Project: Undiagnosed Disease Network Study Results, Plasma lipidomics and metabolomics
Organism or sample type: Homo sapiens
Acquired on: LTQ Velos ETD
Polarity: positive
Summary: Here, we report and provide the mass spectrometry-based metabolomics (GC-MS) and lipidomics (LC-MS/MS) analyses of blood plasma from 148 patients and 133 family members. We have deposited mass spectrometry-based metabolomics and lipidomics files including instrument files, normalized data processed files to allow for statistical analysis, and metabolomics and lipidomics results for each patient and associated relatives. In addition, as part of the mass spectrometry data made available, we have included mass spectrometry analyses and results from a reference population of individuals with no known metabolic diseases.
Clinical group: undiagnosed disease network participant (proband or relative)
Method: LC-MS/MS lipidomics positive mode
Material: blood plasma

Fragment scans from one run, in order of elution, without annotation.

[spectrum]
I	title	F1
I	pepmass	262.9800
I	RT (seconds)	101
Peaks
245.2052[66]
236.2381[5]
234.2107[9]
227.2490[11]
219.0750[5]
207.1860[5]
205.1307[14]
202.1135[5]
180.9977[15]
175.1898[8]
164.9923[20]
132.1318[100]
129.0473[7]
121.0272[6]
105.0636[32]

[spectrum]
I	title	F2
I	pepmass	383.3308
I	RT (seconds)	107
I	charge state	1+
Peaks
366.6696[7]
365.3420[100]
342.7052[5]
340.7813[8]
327.0030[5]
325.9635[5]
325.1492[6]
323.9395[6]
323.0146[13]
307.2006[4]
299.0268[9]
297.2085[6]
285.1024[9]
271.2343[9]
267.2428[5]
259.2533[5]
247.2492[18]
237.0962[5]
193.1188[5]
173.1666[6]
171.0529[7]
163.2089[10]
151.1319[4]
149.0374[5]
131.0458[8]
109.1157[6]

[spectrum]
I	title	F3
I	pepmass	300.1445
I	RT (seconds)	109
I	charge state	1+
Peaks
283.2196[100]
282.2985[40]
259.0312[12]
256.0253[10]
240.8813[26]
238.1819[24]
227.2562[6]
213.8362[6]
168.1890[6]
161.0422[6]
159.8765[6]
157.0861[5]
122.0810[11]
119.0444[29]

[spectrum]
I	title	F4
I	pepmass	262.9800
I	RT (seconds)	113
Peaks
245.0956[48]
221.9970[7]
221.2108[5]
219.0554[4]
205.1801[6]
203.2531[11]
181.1140[8]
132.1099[100]
105.1024[22]

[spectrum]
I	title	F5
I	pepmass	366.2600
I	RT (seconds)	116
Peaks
349.3340[100]
348.1508[29]
341.9516[6]
337.2570[7]
331.2142[33]
323.0648[7]
322.2384[15]
307.1598[10]
306.2675[23]
303.1106[6]
296.3218[8]
289.1062[4]
284.9707[6]
283.9670[4]
282.0935[19]
280.8409[26]
279.1824[20]
247.2936[10]
240.2585[7]
213.2714[6]
212.2138[7]
211.0738[5]
151.0504[5]
137.0028[4]

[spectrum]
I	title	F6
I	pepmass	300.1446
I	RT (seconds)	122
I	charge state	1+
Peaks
300.1481[13]
283.1886[100]
282.2145[49]
271.2514[8]
269.1180[5]
264.9872[4]
255.3079[7]
254.1510[5]
247.2106[19]
240.9995[31]
240.0866[14]
201.1724[8]
172.0173[9]
168.1142[9]
123.0429[7]

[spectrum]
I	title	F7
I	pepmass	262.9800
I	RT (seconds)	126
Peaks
245.2145[47]
217.1625[4]
207.0381[10]
181.0339[6]
165.1260[5]
160.1871[4]
151.1128[4]
132.1213[100]
129.0637[5]
107.1409[5]
104.9702[18]

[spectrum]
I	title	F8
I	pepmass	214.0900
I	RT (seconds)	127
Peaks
197.2191[48]
196.1934[100]
172.9834[27]
170.1583[11]
168.1289[19]
154.1229[22]
132.0686[10]

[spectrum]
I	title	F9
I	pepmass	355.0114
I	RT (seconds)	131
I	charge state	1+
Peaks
347.2815[12]
338.0963[4]
336.9984[100]
319.0999[6]
312.9996[5]
311.0559[41]
310.2138[6]
309.0823[88]
299.2323[11]
298.2671[4]
297.0689[9]
294.9799[51]
292.9921[31]
267.1586[14]
263.2015[9]
257.0174[5]
255.2132[4]
247.1898[5]
240.1976[6]
239.2790[5]
235.2723[4]
229.1424[11]
153.1408[4]
143.1332[5]
103.0689[10]

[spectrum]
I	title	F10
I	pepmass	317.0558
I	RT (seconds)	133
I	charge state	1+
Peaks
300.2852[16]
299.1906[100]
290.2334[5]
289.1330[52]
284.9859[7]
281.2762[12]
274.7594[5]
273.1703[5]
272.0573[8]
271.0717[37]
258.7452[24]
256.8315[55]
216.7499[8]
204.1093[5]

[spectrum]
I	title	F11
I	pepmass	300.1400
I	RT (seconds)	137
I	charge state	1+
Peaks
285.1166[10]
283.1371[100]
282.2146[40]
281.1200[7]
272.2868[9]
271.2093[10]
269.1452[4]
256.1543[24]
255.0442[5]
254.1680[16]
253.2576[4]
242.2009[8]
239.2738[10]
227.1353[6]
212.2361[6]
200.0753[5]
198.1224[4]
195.0741[7]

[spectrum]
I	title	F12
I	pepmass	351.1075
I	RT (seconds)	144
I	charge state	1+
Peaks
351.1039[33]
319.0518[8]
305.3220[10]
304.3131[23]
303.3072[14]
268.1566[8]
247.7999[9]
211.1330[45]
210.1288[43]
193.1011[62]
192.0956[100]
191.0897[35]
172.1245[15]
171.1200[19]
165.1276[14]
164.1230[40]
163.1172[53]
145.0048[9]
105.8472[10]

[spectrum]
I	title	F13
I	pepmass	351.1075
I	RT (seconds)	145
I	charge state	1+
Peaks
333.3868[79]
331.3947[43]
330.3724[6]
319.2898[8]
315.2480[6]
307.2605[5]
303.2593[10]
293.2399[6]
291.2871[11]
275.2789[6]
264.1924[4]
253.2428[8]
236.2726[5]
218.2122[5]
212.2199[8]
211.2349[100]
210.1375[85]
207.7728[5]
193.1689[8]
192.1512[12]
164.1474[6]
163.2079[15]
155.0164[5]

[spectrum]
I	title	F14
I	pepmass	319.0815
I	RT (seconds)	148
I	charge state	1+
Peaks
302.1025[100]
301.1565[10]
284.0911[33]
275.0095[9]
260.0955[9]
256.0968[92]
255.1146[8]
229.1438[8]
188.0704[23]
184.8449[6]
176.0693[10]
130.0642[12]
121.1114[6]
110.0648[14]
104.8547[7]
102.0413[7]

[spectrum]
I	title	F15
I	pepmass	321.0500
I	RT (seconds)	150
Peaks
303.2324[17]
277.1519[28]
195.0740[100]
165.1041[6]

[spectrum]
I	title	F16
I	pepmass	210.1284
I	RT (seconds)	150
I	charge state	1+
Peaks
193.1021[45]
192.0959[100]
191.0897[27]
151.0917[7]
150.0853[17]
149.0793[5]
146.0190[5]

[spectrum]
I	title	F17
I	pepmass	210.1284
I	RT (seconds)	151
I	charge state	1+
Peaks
193.0608[52]
192.0725[100]
191.0633[30]

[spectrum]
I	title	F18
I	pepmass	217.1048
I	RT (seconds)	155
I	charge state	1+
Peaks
199.1878[100]
198.2152[13]
176.1528[19]
175.1654[13]
171.1310[44]
159.2069[36]
155.0361[18]
143.1008[7]
125.0842[53]
120.8970[12]
67.0868[6]

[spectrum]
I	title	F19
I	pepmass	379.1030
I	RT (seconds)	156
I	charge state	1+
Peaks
370.9270[62]
362.3076[20]
361.1305[100]
347.1540[80]
343.2299[12]
337.2062[11]
335.2272[7]
322.0650[8]
321.0089[78]
319.2130[68]
315.3086[13]
307.2406[10]
305.3241[13]
297.0672[29]
291.1112[16]
287.2704[82]
277.3340[6]
269.2834[8]
242.0822[11]
233.2207[8]
231.1443[19]
228.1433[8]
189.0380[9]
179.1900[7]
176.0708[7]
149.9155[6]
123.1467[6]
119.1012[7]

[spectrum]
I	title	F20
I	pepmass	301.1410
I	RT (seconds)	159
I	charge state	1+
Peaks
283.1075[15]
272.1479[5]
255.1131[100]
245.0789[5]
241.0973[7]
128.9535[7]

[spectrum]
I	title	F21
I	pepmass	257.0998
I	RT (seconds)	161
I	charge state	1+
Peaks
240.2772[14]
239.2849[100]
223.9318[5]
213.1708[10]
209.9969[4]
207.1557[13]
197.2163[15]
185.1478[7]
181.2131[5]
180.0605[8]
174.8970[39]
166.0063[6]
159.0903[89]
145.0457[4]
144.0135[5]
143.1337[16]
131.9798[5]
131.1057[18]
126.1104[8]
121.0480[5]
117.1154[64]

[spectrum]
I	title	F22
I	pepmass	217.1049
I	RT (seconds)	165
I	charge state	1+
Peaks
201.1613[11]
200.2122[22]
189.0041[58]
187.2150[16]
182.2098[16]
180.1963[13]
176.1518[44]
175.1092[36]
173.1623[18]
172.1133[11]
158.1872[79]
157.0907[23]
155.1808[100]
143.1263[59]
138.8369[30]
135.0010[36]
131.9600[41]
63.0761[10]

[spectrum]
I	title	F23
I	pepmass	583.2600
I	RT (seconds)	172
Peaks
566.2212[12]
565.2697[8]
540.2494[5]
539.2938[9]
501.1122[4]
299.0838[59]
298.0895[7]
297.0735[100]
296.0768[16]
295.0649[10]

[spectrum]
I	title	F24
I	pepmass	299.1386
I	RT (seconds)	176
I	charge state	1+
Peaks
299.1395[100]
285.1207[6]
284.1256[11]
282.1397[10]
281.0883[33]
276.2516[5]
271.1747[23]
267.1089[3]
258.2725[7]
255.1079[12]
254.2176[2]
253.1507[14]
243.2014[5]
241.1733[7]
239.2252[13]
238.1534[4]
235.1185[2]
225.2492[17]
221.1755[7]
212.1021[5]
211.1971[6]
210.0857[2]
207.0879[10]
199.1512[9]
197.1760[3]
184.9735[2]
155.0521[3]
97.0242[3]

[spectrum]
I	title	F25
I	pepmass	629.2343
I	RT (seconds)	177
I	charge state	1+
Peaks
343.0681[36]
331.0517[100]

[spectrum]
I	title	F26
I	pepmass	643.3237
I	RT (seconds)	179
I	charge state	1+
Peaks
572.7977[6]
456.2887[6]
446.0792[5]
440.5151[6]
410.7248[6]
329.3460[7]
329.1632[6]
299.1389[100]
268.1562[5]

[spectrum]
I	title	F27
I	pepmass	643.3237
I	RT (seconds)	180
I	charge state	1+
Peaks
585.2261[100]
584.4327[12]

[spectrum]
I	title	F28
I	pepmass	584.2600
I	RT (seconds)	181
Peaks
569.2533[15]
567.2545[34]
566.2548[15]
552.2703[7]
540.3149[29]
525.2479[18]
511.2407[23]
508.2197[6]
467.2481[12]
462.1735[5]
335.1011[5]
309.1170[13]
301.1678[5]
300.0770[23]
299.0893[100]
298.0983[21]
297.0914[29]
286.0701[76]
285.1106[6]
284.0857[12]
275.1697[7]

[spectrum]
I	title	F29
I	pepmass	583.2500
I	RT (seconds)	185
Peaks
567.3173[8]
566.2806[9]
565.3545[13]
540.3675[10]
539.2820[11]
525.3135[10]
523.3330[8]
511.4014[8]
493.1581[16]
432.1906[5]
300.3003[5]
299.1511[95]
298.3192[13]
297.1431[100]
296.1645[29]
295.1378[22]
286.1792[8]
285.2243[7]
284.1324[9]
283.1039[4]

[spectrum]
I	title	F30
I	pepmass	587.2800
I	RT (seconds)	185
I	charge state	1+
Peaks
301.1446[62]
300.1422[100]
299.1390[61]

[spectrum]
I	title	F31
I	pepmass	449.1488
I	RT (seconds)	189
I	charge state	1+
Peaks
449.1497[17]
393.0862[100]
337.0237[56]
260.9920[11]

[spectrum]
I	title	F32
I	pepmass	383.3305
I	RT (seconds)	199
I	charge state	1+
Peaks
366.2938[10]
365.3103[100]
348.3800[7]
338.8673[8]
327.3170[7]
325.2627[12]
323.1686[11]
303.2940[5]
301.0438[5]
299.1971[8]
269.2015[5]
253.2596[7]
243.3067[4]
213.2684[7]
189.1038[6]
159.1427[6]
157.0119[11]

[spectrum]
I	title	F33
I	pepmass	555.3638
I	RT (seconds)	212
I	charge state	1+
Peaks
537.3917[9]
423.2737[100]
341.1701[27]
298.0974[52]
216.0390[12]

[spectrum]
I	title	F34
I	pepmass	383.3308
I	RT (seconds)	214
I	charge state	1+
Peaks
366.3061[22]
365.2269[100]
348.3117[14]
347.2320[12]
340.7810[6]
338.8598[10]
327.2884[9]
325.1457[7]
323.1365[15]
321.1247[4]
300.9315[5]
295.0893[7]
285.2823[5]
281.1059[5]
271.2555[4]
268.2823[5]
257.2405[9]
253.2293[7]
247.2994[14]
227.1217[6]
225.1361[4]
211.1699[5]
207.1179[5]
189.2121[5]
187.1605[9]
173.1429[10]
163.1858[4]
157.1025[11]

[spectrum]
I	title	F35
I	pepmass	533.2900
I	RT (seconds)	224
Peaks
525.4702[10]
524.7479[44]
516.3808[57]
515.3482[100]
514.5134[14]
501.2885[58]
500.1638[8]
497.3076[17]
491.2345[9]
490.0604[10]
489.1642[14]
475.2320[32]
473.1817[37]
469.3316[31]
453.2370[11]
452.2405[7]
451.0071[18]
449.0244[13]
448.1301[19]
445.3470[7]
443.2411[26]
431.2718[20]
428.4042[7]
406.3972[7]
399.2760[9]
393.1574[9]
368.9552[9]
357.2209[10]

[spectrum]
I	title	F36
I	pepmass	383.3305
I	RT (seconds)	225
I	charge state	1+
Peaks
366.2942[12]
365.2808[100]
351.3110[6]
348.2339[6]
347.2159[6]
339.2247[7]
327.1588[10]
325.3429[5]
323.1106[9]
301.0748[8]
299.2861[5]
295.2428[7]
287.2692[8]
283.2598[5]
281.2367[8]
271.2061[6]
253.2655[7]
245.2210[7]
239.2280[6]
221.0959[6]
217.2202[7]
189.1219[4]
187.0831[6]
163.2005[17]
159.1395[8]
157.0815[11]
135.0841[5]
95.0708[6]

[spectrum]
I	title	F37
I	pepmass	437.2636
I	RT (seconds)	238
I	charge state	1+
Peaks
428.3033[13]
420.2223[16]
419.2351[100]
414.1114[8]
401.2401[9]
396.0109[4]
395.2758[9]
393.2398[6]
391.4143[8]
379.2888[10]
377.0723[48]
375.1901[4]
355.0692[12]
350.2401[5]
324.3189[4]
251.0770[6]

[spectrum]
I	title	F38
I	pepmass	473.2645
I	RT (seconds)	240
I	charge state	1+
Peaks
456.3600[7]
455.3714[66]
454.4276[13]
437.2937[100]
427.4961[7]
419.4703[4]
417.3021[30]
415.2881[20]
414.2694[5]
413.3055[12]
409.1266[8]
391.2882[8]
388.2480[5]
377.3351[6]
367.3005[5]
357.2487[6]

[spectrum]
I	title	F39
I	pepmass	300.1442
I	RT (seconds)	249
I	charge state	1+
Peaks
283.2632[100]
282.2960[44]
271.2586[7]
259.0333[4]
256.3009[7]
255.2535[12]
241.0880[14]
240.2022[14]
239.2715[8]
214.1755[6]
213.2243[5]
212.2669[4]
207.0298[5]
200.2507[6]
199.1669[10]
197.1138[7]
195.8106[5]
190.1883[5]
187.1781[4]
139.1648[7]
99.0602[10]

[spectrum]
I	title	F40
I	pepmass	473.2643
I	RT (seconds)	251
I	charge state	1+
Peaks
455.9268[11]
455.2352[38]
443.1388[14]
441.2581[10]
437.3241[71]
432.2901[9]
428.3818[6]
419.2963[5]
417.2003[61]
415.1451[100]
413.3564[46]
411.1509[32]
391.0237[11]
388.7553[6]
385.2649[8]
378.9336[11]
377.1083[7]
375.2476[6]
369.6771[5]
363.2170[15]
357.9583[7]
357.2231[28]
341.1731[11]
323.7669[7]
321.0782[14]
220.8594[6]
217.1276[9]
177.0595[6]

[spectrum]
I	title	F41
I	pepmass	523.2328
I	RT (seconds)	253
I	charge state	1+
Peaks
505.4469[43]
504.5404[93]
497.9489[10]
496.7820[6]
487.8622[5]
486.9841[21]
478.7788[6]
465.8100[7]
465.1243[100]
463.7603[23]
462.7538[13]
459.2703[14]
446.1283[5]
441.1895[9]
433.1051[7]
422.2762[5]
419.0926[7]
406.0792[5]
403.3629[6]
393.0935[6]
385.4012[19]
371.2756[6]
367.2567[5]
266.3324[11]
265.1639[10]
264.2802[6]
211.1659[5]
189.9214[5]

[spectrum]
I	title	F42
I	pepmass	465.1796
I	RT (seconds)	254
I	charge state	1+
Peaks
447.2844[6]
433.0964[88]
409.0252[100]
387.1055[54]

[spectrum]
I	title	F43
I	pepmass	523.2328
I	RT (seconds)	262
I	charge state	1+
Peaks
505.4018[15]
504.4195[15]
465.0846[100]
463.1605[11]

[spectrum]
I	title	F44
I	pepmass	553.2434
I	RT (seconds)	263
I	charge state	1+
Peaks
495.1179[100]
466.1346[66]
465.1501[75]

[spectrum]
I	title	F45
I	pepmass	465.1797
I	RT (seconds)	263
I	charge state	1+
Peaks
433.1352[100]
409.0872[92]
408.1273[7]
387.1355[63]
331.0755[5]

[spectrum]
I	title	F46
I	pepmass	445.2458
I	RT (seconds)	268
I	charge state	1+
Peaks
436.9002[8]
429.0325[100]
427.3134[98]
417.3398[6]
409.4361[30]
408.3723[4]
401.2488[10]
399.3485[11]
387.3374[9]
385.1336[14]
363.1115[24]
343.3287[5]
341.0467[6]
333.2130[5]
329.3112[5]
326.9662[4]
259.2931[4]

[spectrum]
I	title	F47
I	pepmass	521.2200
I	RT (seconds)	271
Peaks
503.4838[53]
502.5300[100]
463.1930[6]
409.2565[6]
280.2718[6]
264.2293[22]

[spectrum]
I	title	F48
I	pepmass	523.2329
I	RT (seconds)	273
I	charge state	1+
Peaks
505.4640[11]
504.5090[16]
480.3081[6]
465.1898[100]
464.5460[6]
463.1275[15]
441.2024[7]
265.2564[4]

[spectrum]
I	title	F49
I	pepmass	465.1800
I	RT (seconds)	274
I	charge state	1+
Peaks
433.1262[100]
409.0799[58]
408.1005[4]
387.1697[61]
331.1649[5]

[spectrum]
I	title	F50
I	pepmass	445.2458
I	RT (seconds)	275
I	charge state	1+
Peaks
429.0304[72]
428.1900[18]
427.3757[100]
409.3403[17]
401.3648[16]
389.3158[11]
386.1817[16]
385.2658[45]
381.2355[7]
363.0968[40]
332.9164[10]
327.0200[16]
285.2567[6]
270.2357[6]
269.1285[9]
251.0964[13]
205.9764[5]

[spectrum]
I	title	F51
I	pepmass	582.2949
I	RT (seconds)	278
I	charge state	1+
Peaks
495.1904[100]
439.1277[59]
369.1823[23]
313.1199[8]
195.0415[19]
